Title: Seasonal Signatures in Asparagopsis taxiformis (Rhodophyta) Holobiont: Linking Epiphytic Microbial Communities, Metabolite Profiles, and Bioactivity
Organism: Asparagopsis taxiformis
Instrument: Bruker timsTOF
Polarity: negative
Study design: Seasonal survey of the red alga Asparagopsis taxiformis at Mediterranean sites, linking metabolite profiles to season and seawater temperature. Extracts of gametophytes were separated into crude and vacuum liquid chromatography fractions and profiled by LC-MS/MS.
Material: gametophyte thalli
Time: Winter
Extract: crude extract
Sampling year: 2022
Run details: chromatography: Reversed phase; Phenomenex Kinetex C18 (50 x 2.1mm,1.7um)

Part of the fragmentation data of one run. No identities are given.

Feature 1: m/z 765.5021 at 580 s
<mzs>126.905 225.009 253.219 255.234 293.175 301.215 372.400 529.259 530.260 537.275 588.869 763.467</mzs>
<intensities>0.994 0.572 0.309 1.000 0.329 0.428 0.270 0.539 0.309 0.322 0.270 0.336</intensities>

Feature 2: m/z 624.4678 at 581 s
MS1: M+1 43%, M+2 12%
<mzs>126.905 295.264 296.264 624.468</mzs>
<intensities>0.182 0.709 0.090 1.000</intensities>

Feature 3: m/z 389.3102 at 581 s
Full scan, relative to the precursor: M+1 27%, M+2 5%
<mzs>330.294</mzs>
<intensities>1.000</intensities>

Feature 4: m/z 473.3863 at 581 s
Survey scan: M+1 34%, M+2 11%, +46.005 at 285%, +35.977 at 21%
<mzs>473.385</mzs>
<intensities>1.000</intensities>

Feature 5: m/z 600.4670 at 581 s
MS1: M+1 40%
<mzs>126.905 147.097 269.250 295.267 535.354 600.464</mzs>
<intensities>1.000 0.090 0.234 0.091 0.071 0.678</intensities>

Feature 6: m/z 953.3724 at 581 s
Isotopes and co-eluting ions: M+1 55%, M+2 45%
<mzs>126.905 953.365</mzs>
<intensities>0.955 1.000</intensities>

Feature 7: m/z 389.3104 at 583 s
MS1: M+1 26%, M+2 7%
<mzs>329.292</mzs>
<intensities>1.000</intensities>

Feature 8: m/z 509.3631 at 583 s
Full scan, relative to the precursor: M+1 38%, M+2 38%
<mzs>509.244</mzs>
<intensities>1.000</intensities>

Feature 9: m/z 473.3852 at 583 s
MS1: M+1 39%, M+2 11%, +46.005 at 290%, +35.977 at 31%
<mzs>473.284 473.381</mzs>
<intensities>0.237 1.000</intensities>

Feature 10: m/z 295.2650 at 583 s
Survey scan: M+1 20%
<mzs>295.265</mzs>
<intensities>1.000</intensities>

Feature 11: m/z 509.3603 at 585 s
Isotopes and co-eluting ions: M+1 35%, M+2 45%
<mzs>509.262</mzs>
<intensities>1.000</intensities>

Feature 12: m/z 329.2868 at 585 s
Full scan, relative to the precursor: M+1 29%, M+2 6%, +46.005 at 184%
<mzs>269.248 311.277 313.252 329.288</mzs>
<intensities>0.083 0.188 0.082 1.000</intensities>

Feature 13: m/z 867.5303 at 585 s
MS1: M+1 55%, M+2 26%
<mzs>126.905 176.119 849.534 867.532</mzs>
<intensities>0.496 0.583 0.170 1.000</intensities>

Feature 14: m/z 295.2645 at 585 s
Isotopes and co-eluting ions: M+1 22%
<mzs>295.265</mzs>
<intensities>1.000</intensities>

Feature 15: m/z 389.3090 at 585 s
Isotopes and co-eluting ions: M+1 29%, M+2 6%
<mzs>295.264 329.288</mzs>
<intensities>0.530 1.000</intensities>

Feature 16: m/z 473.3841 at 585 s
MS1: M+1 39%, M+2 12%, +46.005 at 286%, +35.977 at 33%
<mzs>473.385</mzs>
<intensities>1.000</intensities>

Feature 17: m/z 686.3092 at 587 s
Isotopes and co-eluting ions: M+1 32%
<mzs>126.906 287.130 312.288 476.280 641.578 642.572</mzs>
<intensities>0.153 0.173 0.343 0.169 1.000 0.375</intensities>

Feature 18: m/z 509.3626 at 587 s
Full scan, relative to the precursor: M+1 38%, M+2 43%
<mzs>509.263</mzs>
<intensities>1.000</intensities>

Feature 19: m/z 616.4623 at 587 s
<mzs>126.906 363.182 531.377 532.376 601.448 602.466 616.462</mzs>
<intensities>0.203 0.552 0.345 0.233 0.440 0.177 1.000</intensities>

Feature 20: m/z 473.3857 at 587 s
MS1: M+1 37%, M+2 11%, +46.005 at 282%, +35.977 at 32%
<mzs>220.090 473.386</mzs>
<intensities>0.274 1.000</intensities>

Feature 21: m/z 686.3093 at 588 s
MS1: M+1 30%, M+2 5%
<mzs>147.001 312.289 313.296 314.292 626.589 641.577 642.574</mzs>
<intensities>0.170 0.375 0.210 0.179 0.183 1.000 0.371</intensities>

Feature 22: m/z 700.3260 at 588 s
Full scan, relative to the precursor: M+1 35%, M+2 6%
<mzs>126.906 284.996 305.005 312.291 313.294 456.276 476.277 477.280 496.277 516.289 517.299 641.570 642.575</mzs>
<intensities>0.238 0.178 0.175 1.000 0.444 0.140 0.317 0.159 0.232 0.317 0.121 0.898 0.613</intensities>

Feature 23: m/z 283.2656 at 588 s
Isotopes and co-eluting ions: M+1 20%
<mzs>237.101 283.266</mzs>
<intensities>0.111 1.000</intensities>

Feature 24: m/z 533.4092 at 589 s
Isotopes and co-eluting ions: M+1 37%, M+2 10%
<mzs>126.904 473.386 474.389 475.383</mzs>
<intensities>0.122 1.000 0.342 0.090</intensities>

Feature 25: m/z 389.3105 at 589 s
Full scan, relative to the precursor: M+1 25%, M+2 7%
<mzs>329.285</mzs>
<intensities>1.000</intensities>

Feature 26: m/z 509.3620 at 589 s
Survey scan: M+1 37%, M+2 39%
<mzs>509.259</mzs>
<intensities>1.000</intensities>

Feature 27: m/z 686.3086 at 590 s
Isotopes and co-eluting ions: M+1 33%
<mzs>312.291 313.296 373.898 517.286 540.258 641.573 642.551 642.582</mzs>
<intensities>0.958 0.323 0.256 0.299 0.226 1.000 0.299 0.299</intensities>

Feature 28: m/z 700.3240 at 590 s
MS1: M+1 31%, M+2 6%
<mzs>238.070 264.991 312.291 313.294 356.944 370.341 426.275 456.268 476.277 496.281 516.285 540.277 554.380 560.278 641.576 642.575</mzs>
<intensities>0.093 0.158 1.000 0.298 0.086 0.088 0.140 0.281 0.246 0.212 0.144 0.170 0.088 0.100 0.730 0.219</intensities>

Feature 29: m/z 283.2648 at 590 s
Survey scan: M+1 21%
<mzs>282.250 283.265</mzs>
<intensities>0.179 1.000</intensities>

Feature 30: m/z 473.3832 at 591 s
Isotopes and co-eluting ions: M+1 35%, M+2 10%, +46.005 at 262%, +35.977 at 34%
<mzs>126.906 473.385</mzs>
<intensities>0.229 1.000</intensities>

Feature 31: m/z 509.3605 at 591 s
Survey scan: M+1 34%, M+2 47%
<mzs>509.259</mzs>
<intensities>1.000</intensities>

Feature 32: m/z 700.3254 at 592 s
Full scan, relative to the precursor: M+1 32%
<mzs>216.982 305.005 312.292 313.290 313.297 456.264 476.274 496.283 497.282 516.289 540.276 641.575 642.582 655.333</mzs>
<intensities>0.054 0.108 1.000 0.117 0.099 0.078 0.127 0.106 0.053 0.129 0.071 0.533 0.133 0.044</intensities>

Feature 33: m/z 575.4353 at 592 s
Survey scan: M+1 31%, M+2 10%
<mzs>241.218 242.221 243.223 278.212 333.210 334.218 538.698 575.434</mzs>
<intensities>1.000 0.237 0.067 0.072 0.073 0.111 0.065 0.450</intensities>

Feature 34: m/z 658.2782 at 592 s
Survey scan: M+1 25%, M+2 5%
<mzs>126.904 284.260 312.289 313.296 611.333</mzs>
<intensities>1.000 0.285 0.500 0.731 0.354</intensities>

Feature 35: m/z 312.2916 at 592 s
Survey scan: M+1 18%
<mzs>311.303 312.293</mzs>
<intensities>1.000 1.000</intensities>

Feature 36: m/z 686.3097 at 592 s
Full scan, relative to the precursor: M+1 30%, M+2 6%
<mzs>126.904 255.235 284.993 312.293 313.297 476.280 516.286 641.576 642.577</mzs>
<intensities>0.225 0.206 0.182 0.901 0.162 0.166 0.206 1.000 0.474</intensities>

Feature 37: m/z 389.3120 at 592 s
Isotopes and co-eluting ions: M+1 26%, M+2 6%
<mzs>329.288</mzs>
<intensities>1.000</intensities>

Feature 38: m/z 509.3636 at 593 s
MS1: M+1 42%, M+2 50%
<mzs>126.905 285.048</mzs>
<intensities>1.000 0.653</intensities>

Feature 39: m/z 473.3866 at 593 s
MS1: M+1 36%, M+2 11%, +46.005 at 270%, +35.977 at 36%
<mzs>473.383</mzs>
<intensities>1.000</intensities>

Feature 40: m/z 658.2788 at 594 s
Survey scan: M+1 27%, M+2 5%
<mzs>285.063 313.296</mzs>
<intensities>0.639 1.000</intensities>

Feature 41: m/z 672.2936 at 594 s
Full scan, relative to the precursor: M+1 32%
<mzs>284.261 285.265 408.225 448.242 488.261</mzs>
<intensities>1.000 0.374 0.406 0.277 0.277</intensities>

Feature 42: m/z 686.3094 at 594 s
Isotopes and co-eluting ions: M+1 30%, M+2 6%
<mzs>312.292 313.289 476.274 496.275 517.293 641.578 642.575</mzs>
<intensities>1.000 0.390 0.259 0.201 0.154 0.614 0.185</intensities>

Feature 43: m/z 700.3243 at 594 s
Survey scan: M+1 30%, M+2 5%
<mzs>264.990 284.997 305.008 312.291 313.296 343.024 436.263 456.270 476.277 496.284 497.286 516.235 516.288 540.266 641.574 642.576</mzs>
<intensities>0.057 0.052 0.049 1.000 0.223 0.066 0.042 0.092 0.204 0.160 0.104 0.054 0.156 0.087 0.342 0.145</intensities>

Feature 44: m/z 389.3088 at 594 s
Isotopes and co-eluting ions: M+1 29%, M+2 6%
<mzs>330.289</mzs>
<intensities>1.000</intensities>

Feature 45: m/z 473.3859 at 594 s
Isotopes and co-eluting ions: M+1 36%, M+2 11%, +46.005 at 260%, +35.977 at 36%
<mzs>473.275 473.352 473.384</mzs>
<intensities>0.233 0.238 1.000</intensities>

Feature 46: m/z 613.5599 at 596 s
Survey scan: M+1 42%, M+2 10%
<mzs>283.264 284.267</mzs>
<intensities>1.000 0.195</intensities>

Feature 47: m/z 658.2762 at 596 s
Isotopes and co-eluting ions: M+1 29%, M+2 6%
<mzs>126.905 284.257</mzs>
<intensities>1.000 0.705</intensities>

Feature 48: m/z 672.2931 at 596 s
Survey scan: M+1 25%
<mzs>126.905 284.260 285.260 448.235</mzs>
<intensities>0.546 1.000 0.400 0.438</intensities>

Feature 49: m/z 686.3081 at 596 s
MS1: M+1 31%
<mzs>126.907 298.276 312.291 313.294 324.255 325.010 456.271 457.279 476.273 496.284 641.575 642.575</mzs>
<intensities>0.161 0.287 1.000 0.211 0.147 0.143 0.147 0.158 0.240 0.154 0.803 0.165</intensities>

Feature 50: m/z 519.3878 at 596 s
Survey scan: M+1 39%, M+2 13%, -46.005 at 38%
<mzs>112.986 460.300 473.385 474.387</mzs>
<intensities>0.064 0.091 1.000 0.491</intensities>

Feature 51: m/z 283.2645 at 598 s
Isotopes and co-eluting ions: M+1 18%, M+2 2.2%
<mzs>150.165 283.265</mzs>
<intensities>0.006 1.000</intensities>

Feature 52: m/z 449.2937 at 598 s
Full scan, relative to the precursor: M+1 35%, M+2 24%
<mzs>363.184 364.189 405.282 433.263 434.266</mzs>
<intensities>1.000 0.421 0.104 0.779 0.245</intensities>

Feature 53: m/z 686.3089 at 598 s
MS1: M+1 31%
<mzs>270.070 312.291 313.294 324.256 456.269 476.282 496.277 516.291 641.576 642.573</mzs>
<intensities>0.184 0.747 0.162 0.141 0.361 0.321 0.159 0.184 1.000 0.311</intensities>

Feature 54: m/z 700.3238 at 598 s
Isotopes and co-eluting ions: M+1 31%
<mzs>244.982 250.264 312.291 313.296 456.270 476.277 496.283 497.275 516.287 560.276 641.576 642.583</mzs>
<intensities>0.054 0.054 1.000 0.189 0.091 0.212 0.345 0.081 0.097 0.054 0.508 0.116</intensities>

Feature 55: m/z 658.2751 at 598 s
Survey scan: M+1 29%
<mzs>126.907 312.292 656.500</mzs>
<intensities>0.860 0.600 1.000</intensities>

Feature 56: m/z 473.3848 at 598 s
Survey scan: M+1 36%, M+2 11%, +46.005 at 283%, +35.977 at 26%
<mzs>219.085 457.354 473.389</mzs>
<intensities>0.457 0.349 1.000</intensities>

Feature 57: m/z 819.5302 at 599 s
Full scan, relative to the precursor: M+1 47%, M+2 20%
<mzs>126.905 819.528</mzs>
<intensities>0.084 1.000</intensities>

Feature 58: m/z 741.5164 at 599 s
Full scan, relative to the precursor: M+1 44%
<mzs>126.904 259.241 677.449 741.514</mzs>
<intensities>0.192 0.126 0.153 1.000</intensities>

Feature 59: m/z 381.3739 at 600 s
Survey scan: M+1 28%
<mzs>126.905 283.265 381.371</mzs>
<intensities>0.314 0.366 1.000</intensities>

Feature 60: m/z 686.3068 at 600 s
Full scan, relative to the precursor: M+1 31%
<mzs>298.273 312.291 476.278 477.279 517.285 641.569 642.575</mzs>
<intensities>0.374 0.749 0.246 0.182 0.187 1.000 0.369</intensities>
